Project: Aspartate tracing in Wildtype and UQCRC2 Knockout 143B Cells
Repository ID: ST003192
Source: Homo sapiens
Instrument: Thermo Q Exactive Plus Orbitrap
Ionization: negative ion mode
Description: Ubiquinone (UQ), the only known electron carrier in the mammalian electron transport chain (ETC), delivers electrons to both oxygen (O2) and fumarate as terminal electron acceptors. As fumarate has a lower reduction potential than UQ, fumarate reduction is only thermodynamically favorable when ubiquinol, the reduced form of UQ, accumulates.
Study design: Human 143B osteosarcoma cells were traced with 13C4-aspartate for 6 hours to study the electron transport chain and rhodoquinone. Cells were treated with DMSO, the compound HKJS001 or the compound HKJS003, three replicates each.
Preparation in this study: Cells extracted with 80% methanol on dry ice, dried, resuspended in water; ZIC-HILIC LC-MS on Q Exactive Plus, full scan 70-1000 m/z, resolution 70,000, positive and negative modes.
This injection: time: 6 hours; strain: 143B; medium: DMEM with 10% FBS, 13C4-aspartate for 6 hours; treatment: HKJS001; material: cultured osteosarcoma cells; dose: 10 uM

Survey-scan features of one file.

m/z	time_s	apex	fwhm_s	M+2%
426.035	625	3.5e4	60	-
307.096	625	3.1e4	15	-
113.034	625	3.0e4	12	-
478.921	625	2.9e4	13	-
126.091	625	2.8e4	12	-
398.955	625	2.6e4	17	-
443.016	625	8.1e4	15	-
643.290	625	3.8e4	19	-
569.238	625	3.8e4	16	-
426.011	625	2.9e4	16	-
616.262	625	2.6e4	16	-
423.042	625	2.4e4	15	-
403.008	626	1.0e5	13	-
179.048	626	4.6e4	13	-
461.026	626	3.1e4	13	-
108.020	626	2.5e4	6	-
153.054	626	2.4e4	23	-
129.054	628	2.6e5	15	-
175.035	628	2.6e5	16	-
615.259	628	7.2e4	16	-
402.063	628	5.7e4	10	-
325.065	628	3.1e4	15	-
373.065	628	2.9e4	12	-
274.961	628	2.6e4	12	-
143.034	629	3.3e4	9	-
140.034	629	2.9e4	10	-
545.102	629	3.7e4	10	-
88.039	631	2.2e5	64	-
215.128	631	3.5e4	52	-
195.138	631	2.9e4	7	-
198.892	631	2.7e4	23	-
179.070	631	2.6e4	10	-
402.010	632	8.3e4	15	-
352.849	634	4.9e4	19	-
82.953	634	2.7e4	20	-
308.057	634	1.6e5	90	-
80.964	635	9.9e4	15	-
289.067	635	7.7e4	13	-
238.897	635	4.8e4	29	-
188.100	635	3.2e4	13	-
